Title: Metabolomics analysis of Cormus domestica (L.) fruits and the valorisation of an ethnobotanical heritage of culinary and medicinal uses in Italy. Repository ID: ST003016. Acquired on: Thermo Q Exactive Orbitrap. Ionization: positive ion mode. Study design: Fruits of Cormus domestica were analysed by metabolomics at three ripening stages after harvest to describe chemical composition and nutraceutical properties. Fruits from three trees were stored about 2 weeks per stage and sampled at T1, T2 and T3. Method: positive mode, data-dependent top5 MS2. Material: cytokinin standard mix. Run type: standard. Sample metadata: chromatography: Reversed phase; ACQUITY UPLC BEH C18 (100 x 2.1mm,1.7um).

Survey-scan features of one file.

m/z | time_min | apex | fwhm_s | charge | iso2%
358.207 | 4.34 | 6.2e5 | 7 | - | -
372.259 | 4.34 | 2.1e5 | 4 | - | -
341.181 | 4.34 | 1.6e5 | 4 | - | -
385.144 | 4.34 | 1.4e5 | 5 | - | -
152.947 | 4.34 | 1.4e5 | 16 | - | -
113.071 | 4.34 | 1.3e5 | 7 | - | -
377.142 | 4.35 | 1.3e6 | 7 | 1 | -
125.986 | 4.35 | 1.2e6 | 5 | - | -
352.161 | 4.35 | 1.0e6 | 4 | - | -
117.971 | 4.35 | 1.3e5 | 14 | - | -
400.218 | 4.35 | 1.2e5 | 5 | - | -
234.170 | 4.35 | 1.1e5 | 6 | - | -
110.009 | 4.35 | 1.1e5 | 7 | - | -
193.083 | 4.36 | 1.3e6 | 32 | - | -
211.094 | 4.36 | 7.4e5 | 64 | - | -
120.056 | 4.36 | 1.7e5 | 43 | - | -
228.232 | 4.36 | 1.5e5 | 34 | - | -
349.183 | 4.38 | 1.1e6 | 7 | 1 | -
327.201 | 4.38 | 3.4e5 | 6 | - | -
154.964 | 4.38 | 1.2e5 | 16 | - | -
109.959 | 4.38 | 1.1e5 | 16 | - | -
143.034 | 4.39 | 7.9e5 | 11 | - | -
355.160 | 4.39 | 1.9e5 | 5 | - | -
203.016 | 4.39 | 1.2e5 | 10 | - | -
230.139 | 4.39 | 1.1e5 | 7 | - | -
172.169 | 4.41 | 5.4e5 | 15 | - | -
220.934 | 4.41 | 1.3e5 | 12 | - | -
228.159 | 4.42 | 3.4e5 | 24 | - | -
256.191 | 4.42 | 3.0e5 | 17 | - | -
86.953 | 4.42 | 2.6e5 | 373 | - | -
229.104 | 4.42 | 2.3e5 | 33 | - | -
184.977 | 4.42 | 1.4e5 | 37 | - | -
159.029 | 4.42 | 1.2e5 | 9 | - | -
234.135 | 4.43 | 2.6e5 | 5 | - | -
245.136 | 4.43 | 1.5e5 | 26 | - | -
129.959 | 4.43 | 1.3e5 | 22 | - | -
180.102 | 4.45 | 1.7e5 | 73 | - | -
166.123 | 4.45 | 1.2e5 | 11 | - | -
142.962 | 4.46 | 1.2e5 | 10 | - | -
127.075 | 4.47 | 6.3e5 | 34 | - | -
220.169 | 4.47 | 2.1e5 | 7 | - | -
117.091 | 4.47 | 1.7e5 | 53 | - | -
150.112 | 4.47 | 1.3e5 | 7 | - | -
88.952 | 4.47 | 1.2e5 | 6 | - | -
125.986 | 4.49 | 1.2e6 | 11 | - | -
128.107 | 4.50 | 3.4e5 | 12 | - | -
135.117 | 4.50 | 1.4e5 | 17 | - | -
204.123 | 4.50 | 1.2e5 | 8 | - | -
183.102 | 4.51 | 8.5e5 | 105 | - | -
150.128 | 4.53 | 6.2e5 | 27 | - | -
205.083 | 4.53 | 5.0e5 | 24 | - | -
172.988 | 4.53 | 1.4e5 | 21 | - | -
163.075 | 4.53 | 1.2e5 | 12 | - | -
165.091 | 4.54 | 3.8e5 | 23 | - | -
232.191 | 4.54 | 3.6e5 | 23 | - | -
176.143 | 4.54 | 2.5e5 | 13 | - | -
205.057 | 4.54 | 1.3e5 | 7 | - | -
133.960 | 4.54 | 1.3e5 | 17 | - | -
120.056 | 4.54 | 1.3e5 | 5 | - | -
238.201 | 4.57 | 4.2e5 | 18 | - | -
155.068 | 4.57 | 2.6e5 | 24 | - | -
151.075 | 4.57 | 2.4e5 | 215 | - | -
213.073 | 4.57 | 1.8e5 | 55 | - | -
200.093 | 4.57 | 1.3e5 | 19 | - | -
167.049 | 4.57 | 1.2e5 | 7 | - | -
159.962 | 4.57 | 1.1e5 | 5 | - | -
139.112 | 4.58 | 1.1e6 | 20 | - | -
317.121 | 4.58 | 2.4e5 | 6 | - | -
199.133 | 4.58 | 1.8e5 | 23 | - | -
281.248 | 4.58 | 1.3e5 | 9 | - | -
240.180 | 4.58 | 1.2e5 | 6 | - | -
150.952 | 4.58 | 1.1e5 | 8 | - | -
143.034 | 4.60 | 7.3e5 | 16 | - | -
195.099 | 4.60 | 6.5e5 | 35 | - | -
185.117 | 4.61 | 1.6e6 | 19 | 1 | -
230.175 | 4.61 | 7.7e5 | 20 | - | -
121.101 | 4.61 | 7.5e5 | 20 | - | -
133.101 | 4.61 | 5.1e5 | 22 | - | -
223.073 | 4.61 | 3.6e5 | 19 | - | -
146.974 | 4.61 | 1.5e5 | 12 | - | -
164.034 | 4.61 | 1.5e5 | 9 | - | -
232.154 | 4.61 | 1.5e5 | 17 | - | -
249.046 | 4.61 | 1.3e5 | 7 | - | -
211.130 | 4.61 | 1.3e5 | 11 | - | -
214.180 | 4.62 | 7.4e5 | 20 | - | -
204.123 | 4.62 | 1.3e5 | 11 | - | -
225.089 | 4.64 | 6.6e5 | 19 | - | -
271.085 | 4.64 | 3.1e5 | 18 | - | -
149.096 | 4.64 | 2.0e5 | 50 | - | -
197.006 | 4.64 | 1.7e5 | 101 | - | -
213.146 | 4.64 | 1.5e5 | 8 | - | -
153.034 | 4.65 | 1.3e6 | 329 | - | -
93.070 | 4.65 | 1.4e5 | 20 | - | -
388.254 | 4.66 | 1.5e6 | 4 | - | -
393.209 | 4.66 | 1.5e6 | 4 | - | -
125.986 | 4.66 | 1.3e6 | 8 | - | -
402.233 | 4.66 | 1.2e6 | 4 | - | -
371.228 | 4.66 | 4.0e5 | 4 | - | -
199.094 | 4.66 | 3.1e5 | 53 | - | -
385.207 | 4.66 | 2.6e5 | 3 | - | -
416.213 | 4.68 | 1.5e6 | 5 | 1 | -
407.189 | 4.68 | 1.2e6 | 4 | - | -
216.129 | 4.68 | 3.9e5 | 20 | - | -
193.143 | 4.68 | 3.7e5 | 20 | - | -
399.186 | 4.68 | 3.3e5 | 3 | - | -
174.988 | 4.71 | 1.2e5 | 24 | - | -
107.028 | 4.72 | 2.3e5 | 242 | - | -
241.954 | 4.72 | 1.2e5 | 21 | - | -
88.084 | 4.73 | 2.4e5 | 173 | - | -
271.115 | 4.75 | 3.1e5 | 23 | - | -
272.186 | 4.75 | 2.6e5 | 30 | - | -
211.057 | 4.75 | 1.9e5 | 5 | - | -
147.044 | 4.75 | 1.8e5 | 25 | - | -
128.019 | 4.75 | 1.3e5 | 7 | - | -
127.075 | 4.76 | 5.3e5 | 29 | - | -
199.097 | 4.76 | 1.5e5 | 9 | - | -
227.175 | 4.76 | 1.3e5 | 9 | - | -
125.986 | 4.77 | 1.2e6 | 4 | - | -
139.075 | 4.77 | 9.8e5 | 29 | - | -
143.034 | 4.77 | 7.2e5 | 11 | - | -
221.078 | 4.77 | 3.6e5 | 24 | - | -
165.091 | 4.77 | 2.4e5 | 21 | - | -
109.959 | 4.77 | 1.3e5 | 11 | - | -
243.120 | 4.79 | 4.6e5 | 11 | - | -
244.154 | 4.79 | 2.8e5 | 25 | - | -
334.222 | 4.79 | 2.5e5 | 4 | - | -
187.097 | 4.79 | 2.2e5 | 66 | - | -
221.114 | 4.79 | 1.7e5 | 18 | - | -
89.961 | 4.79 | 1.4e5 | 8 | - | -
221.138 | 4.79 | 1.3e5 | 7 | - | -
166.061 | 4.79 | 1.3e5 | 7 | - | -
142.086 | 4.79 | 1.3e5 | 26 | - | -
183.062 | 4.80 | 4.4e5 | 63 | - | -
164.143 | 4.80 | 2.7e5 | 46 | - | -
159.102 | 4.80 | 2.0e5 | 73 | - | -
96.044 | 4.80 | 1.6e5 | 74 | - | -
166.086 | 4.80 | 1.3e5 | 10 | - | -
129.066 | 4.80 | 1.2e5 | 7 | - | -
181.083 | 4.81 | 1.0e6 | 71 | - | -
235.094 | 4.81 | 2.7e5 | 66 | - | -
260.186 | 4.81 | 1.5e5 | 25 | - | -
160.133 | 4.83 | 1.6e5 | 16 | - | -
220.119 | 4.83 | 1.3e5 | 4 | - | -
258.170 | 4.83 | 1.1e5 | 6 | - | -
281.136 | 4.84 | 1.2e5 | 7 | - | -
83.085 | 4.84 | 1.1e5 | 11 | - | -
133.959 | 4.86 | 1.3e5 | 5 | - | -
110.009 | 4.87 | 1.2e5 | 17 | - | -
246.133 | 4.88 | 3.1e5 | 17 | - | -
125.986 | 4.90 | 1.3e6 | 7 | - | -
130.056 | 4.90 | 3.8e5 | 175 | - | -
274.201 | 4.90 | 3.2e5 | 16 | - | -
160.076 | 4.90 | 2.1e5 | 178 | - | -
227.089 | 4.90 | 1.7e5 | 68 | - | -
157.047 | 4.90 | 1.6e5 | 54 | - | -
263.125 | 4.90 | 1.6e5 | 13 | - | -
436.342 | 4.90 | 1.4e5 | 19 | - | -
151.016 | 4.90 | 1.2e5 | 9 | - | -
270.910 | 4.90 | 1.1e5 | 6 | - | -
228.159 | 4.90 | 1.1e5 | 7 | - | -
217.107 | 4.91 | 7.1e5 | 12 | - | -
234.134 | 4.91 | 1.9e5 | 13 | - | -
223.064 | 4.91 | 1.2e5 | 7 | - | -
211.133 | 4.92 | 3.0e5 | 16 | - | -
153.007 | 4.92 | 1.5e5 | 7 | - | -
145.086 | 4.92 | 1.1e5 | 5 | - | -
437.236 | 4.94 | 1.6e6 | 3 | - | -
460.239 | 4.94 | 1.5e6 | 4 | - | -
451.215 | 4.94 | 1.4e6 | 3 | - | -
446.259 | 4.94 | 1.3e6 | 3 | - | -
116.107 | 4.94 | 5.2e5 | 59 | - | -
262.165 | 4.94 | 4.4e5 | 13 | - | -
415.254 | 4.94 | 3.8e5 | 3 | - | -
274.165 | 4.96 | 5.1e5 | 13 | - | -
251.089 | 4.98 | 5.5e5 | 15 | - | -
185.201 | 4.98 | 3.0e5 | 6 | - | -
197.165 | 4.98 | 2.1e5 | 11 | - | -
123.964 | 4.98 | 1.2e5 | 6 | - | -
171.026 | 4.98 | 1.1e5 | 13 | - | -
142.123 | 4.99 | 5.5e5 | 3 | - | -
202.144 | 4.99 | 5.0e5 | 5 | - | -
143.034 | 5.00 | 7.6e5 | 24 | - | -
265.148 | 5.00 | 6.8e5 | 11 | - | -
241.081 | 5.00 | 4.1e5 | 3 | - | -
159.072 | 5.00 | 1.7e5 | 4 | - | -
171.979 | 5.02 | 9.9e5 | 281 | - | -
241.055 | 5.02 | 5.0e5 | 11 | - | -
241.085 | 5.02 | 2.3e5 | 9 | - | -
279.120 | 5.02 | 1.6e5 | 39 | - | -
221.114 | 5.02 | 1.6e5 | 11 | - | -
166.061 | 5.02 | 1.5e5 | 3 | - | -
144.102 | 5.03 | 1.8e5 | 109 | - | -
162.076 | 5.03 | 1.5e5 | 15 | - | -
129.959 | 5.03 | 1.5e5 | 30 | - | -
414.269 | 5.03 | 1.5e5 | 15 | - | -
235.169 | 5.03 | 1.4e5 | 28 | - | -
190.979 | 5.03 | 1.1e5 | 5 | - | -
241.058 | 5.05 | 4.5e5 | 10 | - | -
94.955 | 5.05 | 3.6e5 | 265 | - | -
159.058 | 5.05 | 1.9e5 | 6 | - | -
